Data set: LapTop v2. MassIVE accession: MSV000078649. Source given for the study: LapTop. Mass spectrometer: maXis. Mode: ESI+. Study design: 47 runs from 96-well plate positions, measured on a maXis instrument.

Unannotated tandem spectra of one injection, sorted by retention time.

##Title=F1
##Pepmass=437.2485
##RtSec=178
Product m/z	Rel. Int.
123.0466	756
139.0417	1000
198.9850	488
205.0533	545
207.0720	805
223.0855	748
233.0784	569
251.1249	691
253.1079	593
281.1409	699

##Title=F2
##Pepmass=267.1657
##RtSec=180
Product m/z	Rel. Int.
115.0540	1000
116.0611	551
128.0607	807
129.0698	558
141.0706	773
144.0585	489
145.0630	371
159.0820	589
170.0716	310
171.0426	371

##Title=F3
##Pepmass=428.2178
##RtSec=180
Product m/z	Rel. Int.
104.1033	135
125.0006	192
158.0742	160
166.0601	115
181.0908	134
184.0730	1000
219.0983	157
233.1164	151
410.1951	167
425.2116	144

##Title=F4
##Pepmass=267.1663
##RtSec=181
Product m/z	Rel. Int.
115.0536	1000
116.0624	604
128.0607	880
129.0699	945
141.0689	571
144.0571	634
157.0638	451
159.0801	552
170.0725	431
171.0407	483

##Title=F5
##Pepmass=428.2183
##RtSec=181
Product m/z	Rel. Int.
104.1096	149
125.0013	228
158.0711	188
175.0896	114
184.0740	1000
185.0796	196
219.0999	100
227.1177	112
233.1143	114
245.1369	118

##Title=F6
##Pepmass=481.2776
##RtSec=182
Product m/z	Rel. Int.
122.0372	256
137.0605	459
145.0657	273
161.0578	319
193.0546	288
239.1259	291
251.0655	265
265.0825	268
267.1540	1000
297.1119	513

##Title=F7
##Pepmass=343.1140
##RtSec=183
Product m/z	Rel. Int.
95.0486	190
108.0174	146
123.0051	173
140.0481	519
153.0532	192
158.1002	121
173.0267	119
181.0486	1000
182.0523	147
341.1943	160

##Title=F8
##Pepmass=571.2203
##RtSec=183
Product m/z	Rel. Int.
140.0442	58
181.0490	1000
182.0531	164
249.1133	68
251.1255	60
283.1511	54
323.1450	83
325.0914	54
325.1149	54
325.1583	77

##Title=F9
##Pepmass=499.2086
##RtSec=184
Product m/z	Rel. Int.
137.0598	280
151.0387	148
153.0177	137
205.0820	140
251.1263	204
257.1357	256
265.1372	185
267.1566	1000
268.1595	227
336.0994	140

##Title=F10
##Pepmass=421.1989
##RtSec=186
Product m/z	Rel. Int.
123.0454	240
151.0414	222
159.0818	205
167.0694	1000
189.0610	236
204.0778	331
233.1133	190
247.0772	178
249.1107	493
290.1606	552

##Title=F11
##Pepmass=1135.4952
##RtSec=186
Product m/z	Rel. Int.
181.0492	21
219.1008	215
220.1033	30
233.1181	23
237.1122	25
249.1123	1000
250.1157	138
251.1214	44
267.1233	77
268.1257	22

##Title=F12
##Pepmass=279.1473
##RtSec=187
Product m/z	Rel. Int.
105.0353	299
107.0476	609
115.0535	531
131.0486	307
149.0248	299
153.0700	344
183.0815	291
211.0749	1000
212.0766	307
238.0910	288

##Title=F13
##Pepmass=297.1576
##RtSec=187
Product m/z	Rel. Int.
107.0501	220
115.0560	240
116.0609	200
131.0499	197
169.0678	238
182.0797	188
183.0813	213
211.0742	1000
241.0803	247
279.1475	208

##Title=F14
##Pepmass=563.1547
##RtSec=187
Product m/z	Rel. Int.
173.0558	543
181.0488	762
213.0444	604
219.0663	336
221.0427	506
279.1305	362
295.1475	332
321.1329	491
323.1436	509
365.0829	1000

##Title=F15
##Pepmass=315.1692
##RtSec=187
Product m/z	Rel. Int.
105.0329	224
107.0497	171
115.0556	240
199.0755	168
211.0748	1000
212.0811	202
225.0907	277
237.0900	235
241.0849	158
279.1389	182

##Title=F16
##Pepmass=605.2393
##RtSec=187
Product m/z	Rel. Int.
139.0413	372
181.0496	394
185.0462	509
189.0529	693
307.1454	495
323.1400	516
351.1766	354
365.1589	354
444.1810	596
445.1825	1000

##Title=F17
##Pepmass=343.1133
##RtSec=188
Product m/z	Rel. Int.
123.0095	119
153.0551	107
154.0800	109
168.0616	107
181.0496	1000
182.0553	107
183.0827	113
211.0765	121
237.0847	139
341.1904	147

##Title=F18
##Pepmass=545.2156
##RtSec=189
Product m/z	Rel. Int.
123.0441	262
143.0514	228
153.0558	254
160.0368	211
181.0506	1000
182.0533	456
206.0473	351
282.1370	217
287.1578	237
291.1133	390

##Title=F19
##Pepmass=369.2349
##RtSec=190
Product m/z	Rel. Int.
151.0422	204
209.1112	230
211.1213	191
236.1395	240
242.0046	191
349.1978	234
351.2144	799
352.1909	253
367.1736	645
367.2110	1000

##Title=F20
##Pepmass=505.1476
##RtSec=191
Product m/z	Rel. Int.
121.0986	412
122.0713	510
133.1009	922
137.0931	979
149.1344	543
165.1283	857
181.0490	1000
191.1436	950
209.1551	539
265.1404	543

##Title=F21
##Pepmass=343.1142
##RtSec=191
Product m/z	Rel. Int.
108.0177	130
110.0380	196
123.0071	148
138.0326	88
140.0464	129
153.0544	129
181.0490	1000
182.0507	165
237.0915	125
341.1972	114

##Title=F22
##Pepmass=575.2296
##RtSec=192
Product m/z	Rel. Int.
167.0684	1000
181.0508	1000
185.0396	554
233.0794	759
249.1128	500
277.1353	482
291.1266	542
297.1869	494
307.1538	639
417.1553	910

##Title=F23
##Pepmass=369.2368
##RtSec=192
Product m/z	Rel. Int.
121.0629	420
137.0973	290
148.0516	1000
149.0566	588
218.1276	793
219.1304	275
236.1378	946
351.2077	329
367.1792	440
367.2083	860

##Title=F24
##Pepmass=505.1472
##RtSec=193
Product m/z	Rel. Int.
133.1015	743
135.0792	341
137.0966	1000
149.1329	312
173.1320	424
181.0481	407
191.1433	525
209.1526	352
265.1402	637
267.1560	730

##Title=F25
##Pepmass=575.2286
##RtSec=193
Product m/z	Rel. Int.
145.0638	200
167.0703	1000
173.0598	358
181.0500	562
235.0983	218
267.1588	224
291.1192	148
307.1439	151
387.1419	320
417.1495	153

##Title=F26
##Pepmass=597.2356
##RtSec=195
Product m/z	Rel. Int.
153.0543	289
161.0580	255
167.0706	660
181.0497	1000
191.1021	266
233.0787	458
267.1596	679
351.1801	632
353.1937	364
417.1521	419

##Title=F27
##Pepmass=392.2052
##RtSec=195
Product m/z	Rel. Int.
103.0537	80
137.0599	150
151.0774	72
160.0620	203
167.0718	172
172.0632	256
177.0897	324
193.0866	133
260.1500	1000
261.1526	87

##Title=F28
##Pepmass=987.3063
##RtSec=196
Product m/z	Rel. Int.
181.0477	434
249.1127	136
323.0909	77
343.0994	113
343.1279	101
475.1210	87
505.1288	1000
506.1326	458
533.1667	110
569.2029	90

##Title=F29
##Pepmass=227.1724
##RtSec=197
Product m/z	Rel. Int.
91.0538	331
105.0708	322
107.0851	302
109.0833	264
109.0999	426
123.0813	314
128.0626	405
151.1124	1000
169.1187	322
173.1298	314

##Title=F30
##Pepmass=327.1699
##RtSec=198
Product m/z	Rel. Int.
103.0552	271
122.0356	556
131.0479	247
133.0656	223
137.0593	1000
138.0647	225
157.0644	278
163.0762	309
175.0745	216
185.1138	216

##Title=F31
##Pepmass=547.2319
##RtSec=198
Product m/z	Rel. Int.
133.1032	154
167.0696	215
249.1140	161
257.0304	156
264.1310	156
267.1566	1000
273.0942	220
301.1126	156
305.1341	229
307.1500	490

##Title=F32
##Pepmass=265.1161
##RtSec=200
Product m/z	Rel. Int.
102.0469	467
115.0542	997
116.0625	307
117.0695	369
128.0618	486
145.0643	436
147.0431	360
173.0597	283
190.0625	1000
217.0898	283

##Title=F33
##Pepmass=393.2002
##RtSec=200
Product m/z	Rel. Int.
83.9975	245
123.0416	426
135.0417	241
137.0995	237
143.0894	253
149.0221	394
161.1908	245
167.0366	329
167.0692	1000
237.1230	346

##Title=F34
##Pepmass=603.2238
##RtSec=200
Product m/z	Rel. Int.
165.0563	288
179.0732	304
181.0500	1000
185.0404	285
260.1027	589
307.1494	350
351.1757	285
355.1242	340
440.1456	508
441.1483	544

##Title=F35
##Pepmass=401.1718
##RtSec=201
Product m/z	Rel. Int.
151.0396	554
167.0706	751
202.0618	498
205.0867	521
217.0861	1000
218.0852	495
239.0652	535
265.0810	489
271.0920	528
330.1102	547

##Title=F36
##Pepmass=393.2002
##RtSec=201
Product m/z	Rel. Int.
134.0361	97
147.0509	93
149.0284	99
151.0387	104
167.0693	1000
169.0776	111
173.1367	99
193.0851	100
221.1207	96
293.1475	92

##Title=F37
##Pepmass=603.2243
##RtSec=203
Product m/z	Rel. Int.
167.0711	416
181.0505	1000
185.0419	699
197.0866	274
307.1540	336
331.1134	363
425.1244	281
440.1454	548
441.1520	699
442.1530	400

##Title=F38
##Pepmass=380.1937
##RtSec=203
Product m/z	Rel. Int.
121.0634	44
148.0517	32
149.0586	203
150.0660	306
151.0683	65
186.0694	22
220.1431	23
230.1273	22
248.1392	1000
249.1438	190

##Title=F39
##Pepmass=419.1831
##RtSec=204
Product m/z	Rel. Int.
115.0539	373
117.0698	314
145.0648	991
156.0572	339
167.0700	562
173.0600	1000
190.0617	694
205.0862	735
217.0858	933
315.0844	405

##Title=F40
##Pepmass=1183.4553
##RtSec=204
Product m/z	Rel. Int.
167.0714	24
185.0374	24
313.0964	27
343.1028	25
440.1357	27
441.1480	25
603.2039	1000
604.2048	254
605.2083	111
607.2369	74

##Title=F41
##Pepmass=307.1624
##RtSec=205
Product m/z	Rel. Int.
103.0555	825
107.1108	787
129.1433	787
131.0964	687
174.1010	712
197.0961	762
217.0500	750
288.1458	700
289.1403	1000
291.1546	1000

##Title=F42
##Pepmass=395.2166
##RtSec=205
Product m/z	Rel. Int.
123.0431	521
140.0514	322
167.0680	1000
175.1100	312
193.8239	312
221.1207	328
234.1497	317
267.1483	317
347.1573	360
393.1933	430

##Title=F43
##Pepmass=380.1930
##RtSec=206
Product m/z	Rel. Int.
107.0861	120
135.0766	128
149.0566	307
150.0664	361
151.0629	125
165.0916	131
170.1173	154
179.0662	126
248.1401	1000
249.1452	112

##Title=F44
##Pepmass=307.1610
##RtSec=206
Product m/z	Rel. Int.
106.8784	838
129.1094	932
159.1200	905
166.0644	784
168.0590	784
178.0750	1000
185.0549	784
203.0875	865
305.1441	784
305.1877	784

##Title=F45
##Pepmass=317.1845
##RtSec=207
Product m/z	Rel. Int.
105.0678	256
107.0490	1000
108.0524	132
123.0056	116
123.0387	131
133.0637	173
147.0422	134
165.0179	505
167.0344	534
209.0421	115

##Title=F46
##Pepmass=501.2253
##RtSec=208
Product m/z	Rel. Int.
107.0506	850
123.0758	646
137.0646	740
167.0670	567
181.0477	535
247.0931	567
261.1064	535
263.1235	1000
297.1402	590
304.0841	653

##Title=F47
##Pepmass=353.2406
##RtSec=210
Product m/z	Rel. Int.
125.0588	94
168.9704	115
173.1474	97
236.1168	96
307.1470	107
333.1616	125
335.1882	120
335.2244	227
351.1772	1000
351.2152	308

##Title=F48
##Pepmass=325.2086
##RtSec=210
Product m/z	Rel. Int.
91.0528	620
103.0545	521
123.0741	401
131.0510	535
136.0747	401
142.0756	416
149.0788	395
230.0932	430
281.1791	479
323.1830	1000

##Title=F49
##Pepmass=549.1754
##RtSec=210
Product m/z	Rel. Int.
181.0488	533
263.1245	435
267.1524	442
268.1560	334
305.1320	289
307.1540	1000
363.1765	474
365.0816	296
365.1948	318
547.1794	546

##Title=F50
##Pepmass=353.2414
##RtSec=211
Product m/z	Rel. Int.
105.0729	147
138.0676	167
150.0638	150
197.0443	185
285.0757	155
333.1677	279
335.1840	162
335.2143	195
351.1786	1000
351.2162	469

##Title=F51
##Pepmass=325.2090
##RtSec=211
Product m/z	Rel. Int.
123.1182	282
130.0784	282
140.0464	286
163.0734	437
170.0267	324
171.0681	277
181.0500	1000
205.0564	362
323.1470	296
323.1862	418

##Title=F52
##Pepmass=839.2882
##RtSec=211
Product m/z	Rel. Int.
151.0390	483
181.0499	1000
182.0559	122
185.0836	110
199.0580	156
275.0934	141
295.0815	104
325.0903	92
343.1011	104
549.1606	85

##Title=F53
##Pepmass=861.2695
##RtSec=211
Product m/z	Rel. Int.
181.0518	1000
185.0782	482
335.1442	486
337.1936	378
339.1742	398
341.1530	474
512.2899	365
519.1421	558
549.1588	635
550.1626	418

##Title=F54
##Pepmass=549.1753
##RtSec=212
Product m/z	Rel. Int.
181.0502	1000
185.0821	428
207.0557	551
220.0299	466
267.1582	335
271.0828	398
297.1780	335
321.1031	369
351.2182	356
493.2775	483

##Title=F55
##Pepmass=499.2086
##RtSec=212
Product m/z	Rel. Int.
107.0492	344
125.0565	321
151.0426	470
152.0400	376
181.0509	601
255.1275	357
263.1573	357
295.0928	348
319.1486	642
497.2685	1000

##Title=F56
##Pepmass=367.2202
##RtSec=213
Product m/z	Rel. Int.
66.9995	207
109.0626	227
111.9789	281
115.0565	324
184.0987	207
185.1140	739
189.0859	264
223.1332	401
349.1992	1000
365.1888	799

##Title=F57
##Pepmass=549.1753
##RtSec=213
Product m/z	Rel. Int.
160.0542	435
181.0482	1000
207.0987	463
267.1567	382
325.0976	377
337.1984	362
351.1782	628
365.1485	444
365.1898	522
367.2103	565

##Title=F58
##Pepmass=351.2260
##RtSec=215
Product m/z	Rel. Int.
115.0562	140
159.0870	138
171.1226	140
179.1088	128
203.9273	131
219.1528	128
293.1792	289
298.0458	145
333.2050	1000
349.1949	247

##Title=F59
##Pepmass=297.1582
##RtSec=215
Product m/z	Rel. Int.
153.0690	323
165.0700	1000
181.0664	649
191.0868	360
194.0713	427
209.0959	376
211.0718	387
219.0805	601
223.0759	583
237.0902	362

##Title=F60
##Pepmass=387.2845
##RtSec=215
Product m/z	Rel. Int.
178.1202	267
205.1313	1000
206.1353	122

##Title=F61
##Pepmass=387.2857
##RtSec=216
Product m/z	Rel. Int.
109.0646	25
147.0400	31
151.0812	24
158.0703	36
161.0986	34
178.1200	197
205.1313	1000
206.1329	107
211.1290	33
324.1390	24

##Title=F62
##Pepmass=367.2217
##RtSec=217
Product m/z	Rel. Int.
167.0679	130
185.1153	126
205.1334	152
233.1123	284
251.1244	1000
293.1375	319
349.1970	234
350.1977	164
365.1327	123
365.1910	428

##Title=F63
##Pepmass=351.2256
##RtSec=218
Product m/z	Rel. Int.
134.0892	468
203.0745	427
229.0564	441
251.1238	769
268.7270	441
284.0658	496
293.1722	531
333.2042	1000
349.1608	741
349.1946	524

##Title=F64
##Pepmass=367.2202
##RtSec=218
Product m/z	Rel. Int.
105.0716	209
119.0879	268
134.1007	230
147.0790	222
185.1171	366
233.1127	352
251.1256	1000
293.1334	255
349.1992	721
365.1924	975

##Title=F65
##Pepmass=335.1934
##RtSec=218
Product m/z	Rel. Int.
98.9851	651
133.0987	1000
149.0570	675
152.0453	651
169.0866	628
199.0692	698
205.0505	651
221.0777	663
256.0620	698
333.1658	733

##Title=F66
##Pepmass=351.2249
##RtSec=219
Product m/z	Rel. Int.
235.0936	1000
235.1280	262
251.1270	312
304.3788	250
333.2028	317
334.2113	283
335.1889	250
349.1643	725
349.1708	729
349.1880	612

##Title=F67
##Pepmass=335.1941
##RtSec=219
Product m/z	Rel. Int.
105.0818	632
152.0501	759
152.0777	655
158.0952	724
165.0767	644
179.0886	1000
184.0424	644
191.8329	644
219.0968	644
317.1632	793

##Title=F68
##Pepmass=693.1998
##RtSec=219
Product m/z	Rel. Int.
181.0486	138
235.0933	230
251.1273	136
335.1824	217
351.0817	1000
351.2100	254
352.0861	171
365.0827	129
365.1927	181
367.2106	192

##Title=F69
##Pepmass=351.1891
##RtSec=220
Product m/z	Rel. Int.
93.0706	133
135.0812	160
167.0757	200
193.0798	137
235.0931	1000
236.0932	272
246.0661	135
277.1058	393
293.1388	182
349.1989	481

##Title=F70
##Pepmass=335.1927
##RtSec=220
Product m/z	Rel. Int.
91.9830	983
119.0844	883
125.1054	950
137.0250	900
161.0595	916
169.1125	933
175.1100	866
190.0824	850
234.0889	866
243.0233	1000

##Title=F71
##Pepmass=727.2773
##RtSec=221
Product m/z	Rel. Int.
125.0930	117
131.0840	179
149.0944	148
181.0479	157
193.1169	106
203.0751	95
351.1725	105
367.2055	102
368.2134	98
725.2432	1000

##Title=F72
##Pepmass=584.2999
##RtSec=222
Product m/z	Rel. Int.
149.0957	99
151.0727	106
167.0705	135
181.0487	685
182.0524	142
182.0912	108
184.0732	1000
207.1032	115
581.3594	264
582.3663	128

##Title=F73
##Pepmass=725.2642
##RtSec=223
Product m/z	Rel. Int.
135.0835	708
155.0809	715
171.1026	731
177.0540	962
181.0512	877
227.1478	708
245.1334	708
317.1348	762
367.1972	685
423.2322	1000

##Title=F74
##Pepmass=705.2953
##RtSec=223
Product m/z	Rel. Int.
137.0564	68
140.0467	53
155.0714	119
181.0493	1000
182.0509	117
199.0617	59
325.0901	95
343.0985	57
365.0938	80
379.2078	47

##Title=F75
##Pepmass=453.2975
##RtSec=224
Product m/z	Rel. Int.
152.0752	128
167.0679	121
213.1346	100
251.1201	112
267.1557	121
335.1396	102
335.1800	107
433.2552	154
435.2672	223
451.2650	1000

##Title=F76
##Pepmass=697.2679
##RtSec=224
Product m/z	Rel. Int.
117.0689	142
131.0876	187
137.0621	148
151.0387	200
181.0494	1000
189.0906	180
233.0816	163
351.2101	152
381.1841	204
695.2308	305

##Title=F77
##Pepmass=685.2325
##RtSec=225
Product m/z	Rel. Int.
140.0466	106
155.0686	71
181.0494	1000
182.0536	177
233.0792	68
237.0892	64
279.1055	69
297.1129	143
349.2074	66
351.2037	67

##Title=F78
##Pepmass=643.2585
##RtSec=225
Product m/z	Rel. Int.
105.0707	121
121.0276	146
137.0591	115
139.0427	167
151.0386	1000
152.0452	121
167.0674	432
181.0486	425
184.0719	273
335.1873	149

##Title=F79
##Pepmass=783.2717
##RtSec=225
Product m/z	Rel. Int.
131.0897	698
137.0593	849
173.1324	651
181.0495	1000
221.1213	593
365.0778	988
367.2052	738
440.1447	640
441.1405	901
519.1346	645

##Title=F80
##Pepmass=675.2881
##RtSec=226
Product m/z	Rel. Int.
105.0728	46
137.0612	95
151.0389	1000
152.0441	98
163.0764	64
167.0690	43
169.0493	122
181.0496	180
313.0882	70
365.1878	59

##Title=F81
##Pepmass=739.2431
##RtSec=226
Product m/z	Rel. Int.
123.0427	211
137.0588	194
167.0697	581
181.0479	1000
321.0742	190
325.2014	209
335.1821	188
339.1252	190
383.1429	239
736.4100	313

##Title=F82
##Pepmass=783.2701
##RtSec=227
Product m/z	Rel. Int.
119.0863	919
129.0697	694
157.0972	565
167.0725	608
181.0480	813
365.0811	995
425.1209	589
440.1416	1000
489.1362	522
519.1470	574

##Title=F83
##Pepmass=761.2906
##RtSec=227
Product m/z	Rel. Int.
107.0481	70
140.0486	48
153.0520	51
167.0710	137
181.0493	1000
182.0524	187
205.0828	75
217.0851	68
283.1668	80
343.1017	77

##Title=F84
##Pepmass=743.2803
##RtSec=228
Product m/z	Rel. Int.
107.0471	508
151.0393	300
167.0685	695
181.0486	1000
182.0524	354
183.1001	325
203.0665	289
205.0926	281
383.1481	284
399.1469	359

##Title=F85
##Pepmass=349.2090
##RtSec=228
Product m/z	Rel. Int.
105.0682	692
107.0492	449
121.0627	551
125.0919	532
163.0720	468
173.0590	1000
173.0869	372
291.1544	602
333.1684	468
347.1726	398

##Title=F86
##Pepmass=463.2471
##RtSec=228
Product m/z	Rel. Int.
107.0487	1000
131.0499	379
133.0654	203
145.0668	160
147.0784	418
173.0587	254
215.0722	135
281.1401	134
307.1757	215
461.2610	157

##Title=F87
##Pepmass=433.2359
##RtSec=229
Product m/z	Rel. Int.
107.0481	1000
131.0478	952
133.0653	556
145.0638	292
149.0577	257
157.0641	219
159.0788	247
173.0602	259
307.1657	223
361.1820	238

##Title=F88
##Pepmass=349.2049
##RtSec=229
Product m/z	Rel. Int.
105.0890	374
109.0671	345
117.0738	468
119.0795	433
177.0202	345
177.0864	345
207.0980	357
333.2031	392
342.1288	392
347.1832	1000

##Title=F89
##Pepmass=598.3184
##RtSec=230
Product m/z	Rel. Int.
98.9828	35
124.9988	134
131.0508	34
166.0648	43
167.0696	66
184.0729	1000
185.0766	59
233.0843	33
595.3363	63
596.3411	33

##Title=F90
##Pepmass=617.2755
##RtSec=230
Product m/z	Rel. Int.
141.0697	131
173.0562	124
181.0444	133
275.0717	167
279.0869	121
299.0729	139
335.0963	153
350.2053	146
437.2134	173
615.2402	1000

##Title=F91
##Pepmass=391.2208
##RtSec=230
Product m/z	Rel. Int.
141.0234	295
141.0532	313
205.1245	336
207.1057	304
209.1167	364
247.0668	327
251.1257	594
347.2127	355
373.1959	1000
389.2515	742

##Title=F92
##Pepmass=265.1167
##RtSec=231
Product m/z	Rel. Int.
102.0495	319
115.0537	1000
117.0680	359
127.0525	288
128.0610	369
145.0654	507
147.0436	582
156.0568	502
173.0578	316
190.0629	537

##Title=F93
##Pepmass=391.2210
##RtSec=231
Product m/z	Rel. Int.
121.0639	256
149.0211	374
149.0950	271
191.1201	264
209.1185	267
231.1223	260
251.1246	326
373.1989	396
374.1901	330
389.2498	1000

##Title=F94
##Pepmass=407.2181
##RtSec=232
Product m/z	Rel. Int.
107.0861	255
183.0988	202
233.1156	312
249.1484	184
251.1257	1000
252.1288	249
293.0612	249
293.1376	320
390.1960	184
405.1874	325

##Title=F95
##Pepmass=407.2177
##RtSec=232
Product m/z	Rel. Int.
233.1128	298
251.1249	1000
252.1325	236
265.1382	208
291.1526	210
293.1350	426
388.2049	201
389.1896	196
405.1882	267
405.2256	278

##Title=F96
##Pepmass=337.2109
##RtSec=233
Product m/z	Rel. Int.
95.0503	394
103.0523	409
122.0371	447
130.0806	394
136.0513	394
149.0617	424
182.8594	432
217.1144	402
241.1112	553
335.1826	1000

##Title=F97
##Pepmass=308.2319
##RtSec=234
Product m/z	Rel. Int.
119.0867	284
122.0592	563
123.0681	310
135.0687	379
136.0764	787
137.0824	254
179.1295	271
192.1397	460
262.2146	414
290.2112	1000

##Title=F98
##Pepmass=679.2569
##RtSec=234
Product m/z	Rel. Int.
105.0703	774
137.0620	658
151.0739	568
167.0705	432
317.1844	754
337.1940	608
349.1946	1000
350.1649	507
351.1833	477
351.2141	477

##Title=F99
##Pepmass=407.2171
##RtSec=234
Product m/z	Rel. Int.
123.0434	422
219.0968	267
229.1618	370
251.1258	1000
252.1278	307
293.1320	404
389.1909	407
391.1994	363
405.1804	263
405.2281	392

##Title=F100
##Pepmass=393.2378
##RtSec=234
Product m/z	Rel. Int.
147.0807	557
153.0911	504
154.0631	504
160.0566	504
167.0674	487
171.1107	478
174.0800	504
185.0802	549
305.1654	478
391.2102	1000
